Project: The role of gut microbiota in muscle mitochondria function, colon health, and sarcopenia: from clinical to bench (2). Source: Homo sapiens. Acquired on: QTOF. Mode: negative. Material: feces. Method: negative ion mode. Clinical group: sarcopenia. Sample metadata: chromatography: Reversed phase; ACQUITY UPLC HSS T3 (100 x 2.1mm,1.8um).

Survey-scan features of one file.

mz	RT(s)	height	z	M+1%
238.980	237	4.9e2	-	-
255.959	237	3.0e2	-	-
675.239	238	6.3e2	-	-
263.024	238	6.3e2	-	-
254.951	238	3.9e2	-	-
385.908	238	7.4e2	-	-
349.940	238	6.7e2	-	-
545.154	238	6.3e2	-	-
322.134	238	6.2e2	-	-
975.397	239	1.2e3	-	-
446.997	239	4.0e2	-	-
317.114	239	9.4e2	-	-
572.173	239	9.4e2	-	-
607.145	239	5.6e2	-	-
569.198	239	5.2e2	-	-
652.032	239	5.0e2	-	-
276.020	239	5.0e2	-	-
351.937	239	4.4e2	-	-
227.143	239	3.1e2	-	-
598.183	240	3.7e2	-	-
273.124	240	3.1e2	-	-
238.074	240	9.4e2	-	-
214.030	240	5.8e2	-	-
215.129	240	5.5e2	-	-
148.077	240	5.1e2	-	-
317.034	240	4.8e2	-	-
376.924	240	3.9e2	-	-
563.213	240	3.3e2	-	-
184.881	240	3.2e2	-	-
241.049	241	8.3e2	-	-
320.906	241	5.8e2	-	-
314.060	241	5.5e2	-	-
298.947	241	4.7e2	-	-
208.097	241	3.7e2	-	-
341.126	241	3.5e2	-	-
165.912	241	3.2e2	-	-
198.113	241	6.8e2	-	-
237.113	241	5.5e2	-	-
111.075	241	4.4e2	-	-
256.821	241	3.2e2	-	-
189.957	242	5.1e2	-	-
187.098	242	3.9e2	-	-
243.897	242	3.9e2	-	-
273.169	242	4.3e2	-	-
210.077	242	4.0e2	-	-
274.986	242	3.9e2	-	-
217.850	242	3.3e2	-	-
1036.993	242	2.8e2	-	-
241.107	243	2.8e2	-	-
321.100	243	6.0e2	-	-
263.059	243	4.7e2	-	-
306.154	243	3.9e2	-	-
256.037	244	4.3e2	-	-
357.096	244	2.8e2	-	-
423.119	244	1.3e3	1	39
190.051	244	1.3e3	-	-
363.098	244	1.1e3	-	-
127.871	244	1.0e3	-	-
437.098	244	9.4e2	-	-
405.108	244	7.3e2	-	-
347.103	244	6.5e2	-	-
234.041	244	6.3e2	-	-
131.037	244	5.7e2	-	-
263.095	244	5.2e2	-	-
160.040	244	5.1e2	-	-
380.902	244	4.6e2	-	-
319.109	244	4.2e2	-	-
468.103	244	4.1e2	-	-
426.093	244	3.4e2	-	-
361.083	244	3.4e2	-	-
344.927	244	3.3e2	-	-
176.071	244	3.3e2	-	-
335.104	244	2.7e2	-	-
265.046	245	1.4e3	-	-
330.928	245	1.3e3	-	-
125.874	245	1.3e3	-	-
421.103	245	1.3e3	1	34
236.056	245	1.2e3	-	-
116.051	245	1.1e3	-	-
191.046	245	1.1e3	-	-
218.046	245	1.0e3	-	-
407.123	245	8.7e2	-	-
132.046	245	8.7e2	-	-
172.040	245	7.2e2	-	-
439.113	245	6.4e2	-	-
239.129	245	6.2e2	-	-
324.015	245	6.1e2	-	-
365.112	245	6.1e2	-	-
375.097	245	6.0e2	-	-
328.042	245	5.8e2	-	-
409.140	245	5.7e2	-	-
568.173	245	4.7e2	-	-
382.898	245	4.6e2	-	-
203.046	245	4.2e2	-	-
453.093	245	4.2e2	-	-
435.082	245	4.0e2	-	-
146.026	245	3.6e2	-	-
176.035	245	3.3e2	-	-
186.056	245	7.3e2	-	-
142.066	245	6.9e2	-	-
289.043	245	6.7e2	-	-
570.217	245	6.3e2	-	-
605.188	245	5.8e2	-	-
262.024	245	4.4e2	-	-
529.204	245	3.6e2	-	-
567.167	245	3.2e2	-	-
567.313	246	1.3e3	-	-
245.139	246	6.6e2	-	-
136.077	247	7.8e2	-	-
183.065	247	4.2e2	-	-
259.049	247	3.9e2	-	-
271.155	247	3.1e2	-	-
426.170	247	4.9e2	-	-
363.941	247	3.0e2	-	-
371.137	248	8.9e2	-	-
313.092	248	6.4e2	-	-
398.156	248	4.9e2	-	-
275.141	248	4.4e2	-	-
229.108	249	4.7e2	-	-
187.861	249	4.4e2	-	-
358.103	249	3.4e2	-	-
243.124	249	3.3e2	-	-
645.157	249	1.4e3	1	41
203.886	249	4.5e2	-	-
707.148	249	4.4e2	-	-
301.071	249	4.0e2	-	-
189.858	249	3.6e2	-	-
605.296	249	3.5e2	-	-
514.891	249	2.7e2	-	-
672.176	250	1.3e3	-	-
195.029	250	8.7e2	-	-
289.165	250	8.2e2	-	-
227.129	250	5.1e2	-	-
245.895	250	4.0e2	-	-
145.862	250	3.0e2	-	-
430.206	250	7.0e2	-	-
403.188	250	6.6e2	-	-
122.894	250	4.9e2	-	-
165.913	251	3.1e2	-	-
119.037	251	2.8e2	-	-
168.887	251	4.3e2	-	-
254.949	251	2.8e2	-	-
103.920	252	4.8e2	-	-
392.171	252	4.5e2	-	-
231.123	252	5.6e2	-	-
225.927	253	1.0e3	-	-
245.138	253	5.0e2	-	-
213.113	253	4.7e2	-	-
359.207	253	3.7e2	-	-
255.116	253	4.4e2	-	-
253.827	253	3.5e2	-	-
184.881	253	3.5e2	-	-
113.989	253	3.3e2	-	-
317.113	254	5.4e2	-	-
217.851	254	4.5e2	-	-
170.884	254	4.5e2	-	-
201.834	254	9.6e2	-	-
195.933	254	6.7e2	-	-
273.124	254	4.1e2	-	-
489.139	255	3.5e2	-	-
181.838	255	3.0e2	-	-
119.947	255	4.7e2	-	-
158.847	255	4.6e2	-	-
447.204	256	8.2e2	-	-
199.097	256	4.2e2	-	-
493.242	256	3.4e2	-	-
254.948	256	3.3e2	-	-
828.391	256	8.4e2	-	-
209.082	256	6.9e2	-	-
432.031	256	5.2e2	-	-
434.028	256	3.3e2	-	-
119.053	256	3.3e2	-	-
446.192	256	3.1e2	-	-
291.902	257	1.4e3	-	-
307.167	257	8.5e2	-	-
313.949	257	6.7e2	-	-
149.009	257	4.6e2	-	-
310.129	257	5.8e2	-	-
243.897	257	5.1e2	-	-
293.900	257	3.5e2	-	-
194.928	258	9.6e2	-	-
197.903	258	5.1e2	-	-
241.107	258	2.7e2	-	-
319.129	258	8.9e2	-	-
257.130	259	5.3e2	-	-
363.941	259	3.1e2	-	-
246.075	260	6.1e2	-	-
293.102	260	4.8e2	-	-
325.912	260	4.5e2	-	-
164.066	260	1.0e3	-	-
120.075	260	6.7e2	-	-
198.907	260	4.9e2	-	-
173.118	260	3.8e2	-	-
1036.992	260	3.6e2	-	-
97.961	260	2.7e2	-	-
256.822	261	4.4e2	-	-
385.167	261	5.3e2	-	-
173.013	261	3.9e2	-	-
357.099	261	3.4e2	-	-
359.113	262	8.0e2	-	-
433.113	262	5.8e2	-	-
395.088	262	4.3e2	-	-
955.968	262	3.7e2	-	-
519.954	262	2.4e2	-	-
422.108	262	8.4e2	-	-
193.050	262	7.5e2	-	-
201.025	262	3.4e2	-	-
243.124	263	1.1e3	-	-
371.137	263	9.6e2	-	-
265.075	263	5.8e2	-	-
450.015	263	4.6e2	-	-
258.819	263	4.1e2	-	-
265.108	263	7.0e2	-	-
233.139	263	3.8e2	-	-
90.035	264	3.7e2	-	-
514.892	264	2.9e2	-	-
431.209	264	2.9e2	-	-
439.831	265	1.2e3	-	-
248.979	265	1.0e3	-	-
323.975	265	1.0e3	-	-
441.828	265	9.8e2	-	-
232.984	265	8.9e2	-	-
347.938	265	7.7e2	-	-
443.823	265	4.4e2	-	-
292.962	265	4.1e2	-	-
231.051	265	3.1e2	-	-
311.962	265	9.3e2	-	-
349.936	265	8.5e2	-	-
209.080	265	5.9e2	-	-
313.958	265	5.6e2	-	-
277.970	265	4.4e2	-	-
194.955	265	3.3e2	-	-
273.170	266	3.3e2	-	-
566.186	266	5.2e2	-	-
359.076	267	8.3e2	-	-
345.228	267	3.3e2	-	-
487.235	268	8.3e2	-	-
166.865	268	5.0e2	-	-
222.833	268	4.3e2	-	-
245.895	268	3.7e2	-	-
587.179	269	9.7e2	1	35
574.189	269	6.4e2	-	-
122.894	269	5.4e2	-	-
113.989	269	3.4e2	-	-
220.115	269	9.1e2	-	-
146.058	269	5.1e2	-	-
280.123	269	4.5e2	-	-
229.108	269	4.4e2	-	-
447.203	269	4.1e2	-	-
254.948	269	3.5e2	-	-
262.070	270	6.4e2	-	-
366.008	270	3.7e2	-	-
231.123	270	3.3e2	-	-
197.118	270	1.2e3	-	-
349.176	270	6.0e2	-	-
273.170	270	5.2e2	-	-
403.982	270	4.6e2	-	-
165.912	270	4.3e2	-	-
255.151	270	4.1e2	-	-
277.121	271	6.4e2	-	-
201.889	271	5.4e2	-	-
765.331	272	6.9e2	1	55
187.861	272	3.7e2	-	-
243.898	272	5.9e2	-	-
387.108	273	5.4e2	-	-
343.212	273	4.7e2	-	-
489.140	273	3.4e2	-	-
223.842	273	7.8e2	-	-
487.123	273	6.4e2	-	-
285.964	273	5.6e2	-	-
220.846	273	5.5e2	-	-
160.106	274	6.4e2	-	-
355.157	274	5.4e2	-	-
209.948	274	1.4e3	-	-
416.196	274	6.3e2	-	-
283.967	274	6.2e2	-	-
605.295	275	4.1e2	-	-
253.827	275	3.9e2	-	-
139.112	275	3.4e2	-	-
268.989	275	3.8e2	-	-
461.184	275	3.3e2	-	-
268.953	275	2.9e2	-	-
198.809	275	2.9e2	-	-
319.929	276	3.5e2	-	-
983.990	276	3.5e2	-	-
315.135	276	3.3e2	-	-
271.191	276	1.1e3	-	-
347.162	276	8.0e2	-	-
254.994	276	6.7e2	-	-
299.881	276	6.3e2	-	-
271.964	276	3.6e2	-	-
296.008	277	1.0e3	-	-
277.920	277	9.6e2	-	-
193.004	277	8.8e2	-	-
369.065	277	7.6e2	-	-
229.144	277	6.2e2	-	-
279.917	277	6.1e2	-	-
355.896	277	5.7e2	-	-
372.040	277	5.4e2	-	-
124.077	277	4.5e2	-	-
375.109	277	3.0e2	-	-
246.075	277	2.5e2	-	-
293.034	277	9.3e2	-	-
319.161	277	7.5e2	-	-
415.117	277	5.9e2	-	-
301.155	277	4.1e2	-	-
357.894	277	3.5e2	-	-
334.138	277	3.3e2	-	-
326.009	277	3.0e2	-	-
330.979	277	3.0e2	-	-
245.139	278	1.3e3	-	-
261.814	278	3.4e2	-	-
103.920	278	2.7e2	-	-
197.082	279	5.6e2	-	-
159.071	279	3.6e2	-	-
255.114	279	8.2e2	-	-
153.092	279	6.6e2	-	-
203.832	280	6.2e2	-	-
331.128	280	5.1e2	-	-
359.170	280	4.2e2	-	-
174.056	280	8.1e2	-	-
128.051	280	4.4e2	-	-
132.046	280	4.4e2	-	-
637.285	280	3.7e2	-	-
144.045	281	8.1e2	-	-
267.160	281	5.6e2	-	-
279.090	281	3.8e2	-	-
521.238	281	8.3e2	-	-
385.092	281	7.9e2	-	-
571.254	281	4.4e2	-	-
617.259	281	3.6e2	-	-
355.142	282	1.1e3	-	-
297.097	282	1.0e3	-	-
382.160	282	7.9e2	-	-
289.158	282	4.4e2	-	-
189.957	282	3.7e2	-	-
201.113	282	3.1e2	-	-
983.989	282	3.0e2	-	-
727.373	282	4.1e2	-	-
517.170	283	8.9e2	-	-
343.212	283	3.4e2	-	-
611.283	283	1.3e3	1	33
489.212	283	7.5e2	-	-
239.129	283	5.4e2	-	-
710.252	283	3.9e2	-	-
319.130	283	3.3e2	-	-
696.304	283	2.9e2	-	-
461.191	284	8.9e2	-	-
647.259	284	8.1e2	1	50
552.207	284	4.0e2	-	-
732.209	284	4.0e2	-	-
245.138	284	3.2e2	-	-
155.107	284	1.3e3	-	-
690.244	284	1.1e3	1	39
605.295	284	9.1e2	1	40
353.127	284	8.1e2	-	-
334.141	284	5.1e2	-	-
415.117	284	4.3e2	-	-
709.249	285	9.2e2	-	-
689.227	285	4.8e2	-	-
333.144	285	4.5e2	-	-
686.302	285	4.3e2	-	-
725.218	285	3.3e2	-	-
668.290	285	2.6e2	-	-
484.207	285	9.9e2	-	-
1035.495	285	4.9e2	-	-
406.207	285	3.1e2	-	-
929.417	286	5.3e2	1	63
239.092	286	5.1e2	-	-
663.226	286	3.2e2	-	-
179.108	287	1.0e3	-	-
355.103	287	9.6e2	-	-
223.097	287	8.2e2	-	-
133.015	287	5.5e2	-	-
514.892	287	3.4e2	-	-
417.157	288	4.5e2	-	-
122.894	289	3.3e2	-	-
255.115	289	6.2e2	-	-
682.306	290	4.5e2	-	-
547.218	290	3.6e2	-	-
317.196	290	6.2e2	-	-
224.826	290	5.6e2	-	-
217.850	290	4.7e2	-	-
268.954	291	3.1e2	-	-
387.184	291	1.1e3	-	-
115.077	291	5.6e2	-	-
282.062	291	5.4e2	-	-
237.077	291	5.1e2	-	-
194.956	291	3.7e2	-	-
258.820	291	3.5e2	-	-
201.025	292	3.4e2	-	-
245.564	292	7.6e2	-	-
78.959	292	3.8e2	-	-
517.316	292	3.7e2	-	-
103.920	292	2.7e2	-	-
113.097	293	6.8e2	-	-
634.209	293	5.8e2	-	-
413.163	293	5.4e2	-	-
712.070	293	5.1e2	-	-
669.181	293	4.0e2	-	-
